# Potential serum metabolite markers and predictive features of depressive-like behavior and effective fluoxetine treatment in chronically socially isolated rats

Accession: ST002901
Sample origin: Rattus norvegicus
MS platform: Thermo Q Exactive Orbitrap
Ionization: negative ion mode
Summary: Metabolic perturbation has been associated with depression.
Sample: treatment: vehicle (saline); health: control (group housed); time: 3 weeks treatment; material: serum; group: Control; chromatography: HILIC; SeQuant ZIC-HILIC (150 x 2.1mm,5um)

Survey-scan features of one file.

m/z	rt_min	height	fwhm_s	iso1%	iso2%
373.1324	2.00	1.5e5	13	16	-
274.0391	2.00	1.5e5	16	-	-
293.0158	2.00	1.3e5	13	-	-
80.9656	2.00	1.1e5	10	-	-
173.0827	2.00	8.0e4	19	-	-
289.0388	2.00	7.2e4	13	-	-
89.0082	2.00	4.6e4	22	-	-
174.9786	2.00	2.7e4	13	-	-
119.0248	2.05	5.6e5	13	-	-
74.0330	2.05	5.3e5	13	-	-
99.0097	2.05	5.0e5	13	-	-
257.0280	2.05	2.6e5	9	-	-
236.0964	2.05	8.7e4	16	-	-
201.9976	2.05	8.2e4	13	-	-
172.9555	2.05	3.8e4	13	-	-
73.0129	2.05	3.1e4	13	-	-
361.1169	2.05	3.1e4	13	-	-
113.0006	2.05	2.3e4	29	-	-
180.8797	2.11	1.9e5	29	-	-
260.0598	2.11	7.4e4	10	-	-
175.0257	2.11	4.8e4	22	-	-
250.0721	2.16	5.7e5	13	10	-
146.9672	2.16	4.2e4	29	-	-
240.9811	2.16	4.1e4	13	-	-
220.0654	2.16	3.4e4	16	-	-
172.0309	2.16	2.6e4	23	-	-
74.0249	2.21	2.2e5	10	-	-
190.0365	2.21	1.1e5	10	-	-
173.0271	2.21	9.2e4	13	-	-
162.0241	2.21	8.5e4	19	-	-
117.0398	2.21	7.8e4	10	-	-
273.1455	2.21	6.1e4	16	-	-
653.3018	2.21	5.1e4	16	-	-
304.0494	2.21	3.8e4	22	-	-
155.9076	2.21	3.4e4	13	-	-
107.0515	2.21	2.9e4	23	-	-
341.0331	2.21	2.3e4	13	-	-
320.1173	2.21	1.8e4	13	-	-
178.8813	2.27	4.5e5	29	-	-
144.0314	2.27	1.1e5	16	-	-
158.9020	2.27	6.9e4	16	-	-
248.0601	2.27	6.7e4	10	-	-
293.0238	2.27	5.8e4	13	-	-
249.0804	2.27	4.7e4	13	-	-
333.1554	2.27	4.4e4	26	-	-
96.9611	2.32	2.3e5	13	-	-
99.0461	2.32	9.2e4	10	-	-
317.0910	2.37	1.1e5	13	-	-
190.0519	2.37	5.0e4	16	-	-
248.0234	2.37	4.9e4	10	-	-
79.9566	2.37	3.4e4	20	-	-
493.2440	2.37	2.9e4	17	-	-
251.0595	2.43	5.6e5	17	-	-
311.0231	2.43	4.2e5	20	-	-
238.9692	2.43	4.1e5	10	-	-
119.0515	2.43	1.4e5	13	-	-
89.0017	2.43	1.4e5	17	-	-
165.0414	2.43	1.3e5	10	-	-
209.0672	2.43	8.1e4	17	-	-
197.8086	2.43	6.6e4	17	-	-
195.8114	2.43	5.1e4	27	-	-
157.0114	2.43	4.1e4	16	-	-
135.8959	2.43	3.5e4	30	-	-
141.0205	2.43	2.0e4	17	-	-
179.8845	2.43	1.4e4	16	-	-
202.0728	2.49	2.2e5	13	-	-
134.8960	2.49	2.1e5	40	-	-
215.1043	2.49	2.0e5	13	-	-
189.9988	2.49	1.6e5	10	-	-
108.0468	2.49	1.3e5	10	-	-
116.0519	2.49	1.2e5	17	-	-
363.0757	2.49	1.1e5	13	-	-
259.1297	2.49	1.0e5	13	-	-
169.0186	2.49	7.3e4	13	-	-
239.0598	2.49	6.9e4	17	-	-
190.9663	2.49	6.2e4	10	-	-
136.8928	2.49	5.6e4	23	-	-
258.0080	2.49	5.4e4	17	-	-
491.2279	2.49	4.5e4	13	-	-
327.0113	2.49	4.0e4	13	-	-
200.0935	2.49	2.5e4	27	-	-
223.0650	2.49	1.8e4	33	-	-
146.0470	2.54	4.4e5	13	-	-
253.0176	2.54	2.8e5	13	-	-
119.0361	2.54	1.7e5	10	-	-
698.4495	2.54	7.6e4	10	-	-
98.0257	2.54	4.5e4	20	-	-
330.0288	2.54	3.7e4	13	-	-
249.0074	2.54	3.5e4	20	-	-
179.0392	2.54	3.4e4	17	-	-
198.0414	2.54	3.1e4	20	-	-
140.9972	2.54	2.8e4	20	-	-
115.0220	2.54	2.2e4	17	-	-
200.0569	2.54	1.6e4	13	-	-
154.9973	2.54	1.6e4	20	-	-
142.0520	2.60	3.6e5	10	7	-
670.4181	2.60	2.2e5	13	42	-
229.0178	2.60	2.1e5	17	-	-
102.0207	2.60	1.5e5	20	-	-
89.0034	2.60	1.1e5	20	-	-
633.4375	2.60	1.1e5	14	-	-
496.2738	2.60	8.4e4	20	34	-
87.0122	2.60	6.1e4	20	-	-
356.1538	2.60	5.4e4	14	-	-
172.0414	2.60	2.2e4	40	-	-
144.9609	2.60	1.7e4	27	-	-
253.0387	2.60	1.4e4	17	-	-
263.0440	2.65	4.8e5	13	-	-
227.0679	2.65	4.5e5	13	-	-
273.0650	2.65	1.7e5	17	-	-
210.0236	2.65	1.5e5	17	-	-
179.0028	2.65	1.0e5	13	-	-
204.0882	2.65	9.8e4	27	-	-
345.1017	2.65	8.5e4	17	-	-
67.4935	2.65	8.5e4	13	-	-
645.3952	2.65	5.5e4	13	-	-
218.0134	2.65	5.5e4	13	-	-
184.0622	2.65	3.5e4	13	-	-
642.3862	2.71	5.5e5	13	38	12
605.4061	2.71	2.8e5	17	39	-
785.3796	2.71	2.3e5	13	-	-
745.4203	2.71	1.8e5	13	49	-
290.0341	2.71	5.0e4	20	-	-
203.0205	2.71	3.8e4	13	-	-
309.1012	2.71	3.8e4	13	-	-
389.2182	2.71	3.1e4	17	-	-
669.4211	2.71	2.7e4	13	-	-
538.3207	2.71	1.6e4	13	-	-
615.3674	2.77	5.1e5	17	33	34
73.0296	2.77	4.9e5	20	-	-
577.3744	2.77	4.4e5	17	36	-
446.1223	2.77	2.3e5	13	-	-
133.0155	2.77	2.1e5	33	-	-
177.0413	2.77	1.3e5	20	-	-
145.0518	2.77	1.3e5	20	-	-
797.4151	2.77	1.0e5	13	-	-
203.9978	2.77	9.3e4	10	-	-
174.0780	2.77	9.2e4	20	-	-
448.1193	2.77	9.0e4	13	-	-
105.0205	2.77	8.9e4	27	-	-
436.0933	2.77	7.5e4	13	-	-
203.0568	2.77	7.3e4	46	-	-
490.1483	2.77	5.2e4	13	-	-
233.1034	2.77	5.0e4	27	-	-
271.1300	2.77	5.0e4	13	-	-
135.0312	2.77	4.5e4	33	-	-
334.1331	2.77	4.5e4	20	-	-
159.0309	2.77	3.6e4	23	-	-
713.4126	2.77	3.5e4	13	-	-
625.3956	2.77	3.2e4	10	-	-
147.0134	2.77	2.3e4	27	-	-
191.0933	2.77	2.0e4	17	-	-
187.0984	2.77	2.0e4	66	-	-
189.0584	2.82	3.8e5	13	-	-
126.9372	2.82	3.3e5	53	-	-
243.0642	2.82	3.1e5	13	-	-
398.1010	2.82	2.6e5	16	13	34
587.3356	2.82	1.9e5	13	-	-
89.0472	2.82	1.7e5	33	-	-
262.0026	2.82	1.5e5	17	-	-
614.3551	2.82	1.4e5	13	-	-
202.0728	2.82	1.4e5	16	-	-
392.0480	2.82	8.8e4	20	-	-
219.0688	2.82	7.2e4	20	-	-
80.9656	2.82	6.7e4	13	-	-
168.0676	2.82	5.9e4	16	-	-
209.0495	2.82	4.0e4	13	-	-
225.0620	2.82	3.7e4	56	-	-
137.0618	2.82	3.7e4	13	-	-
233.1548	2.82	1.9e4	20	-	-
63.9925	2.82	1.8e4	40	-	-
680.4021	2.88	4.4e5	13	36	-
708.4334	2.88	3.2e5	16	42	-
254.0130	2.88	2.5e5	16	-	-
164.0130	2.88	2.0e5	23	-	-
825.3740	2.88	1.7e5	10	-	-
234.0621	2.88	1.6e5	16	-	-
89.0479	2.88	1.5e5	30	-	-
494.2582	2.88	1.3e5	16	31	-
253.0928	2.88	1.3e5	13	-	-
549.3431	2.88	1.3e5	13	-	-
201.0233	2.88	1.2e5	30	-	-
134.8663	2.88	1.1e5	33	-	-
853.4056	2.88	9.0e4	13	58	-
197.8083	2.88	8.5e4	13	-	-
169.0186	2.88	8.0e4	13	-	-
166.0099	2.88	6.3e4	23	-	-
151.0410	2.88	5.0e4	33	-	-
153.0204	2.88	4.9e4	16	-	-
157.8729	2.88	4.5e4	26	-	-
128.0285	2.88	3.4e4	23	-	-
134.0008	2.88	2.7e4	17	-	-
133.0307	2.93	4.6e5	16	-	-
347.1169	2.93	2.8e5	16	18	-
178.0280	2.93	2.8e5	16	-	-
208.0656	2.93	2.6e5	20	-	-
247.0282	2.93	2.0e5	16	-	-
523.3276	2.93	1.2e5	16	41	-
132.8690	2.93	1.1e5	36	-	-
593.3452	2.93	1.0e5	13	-	-
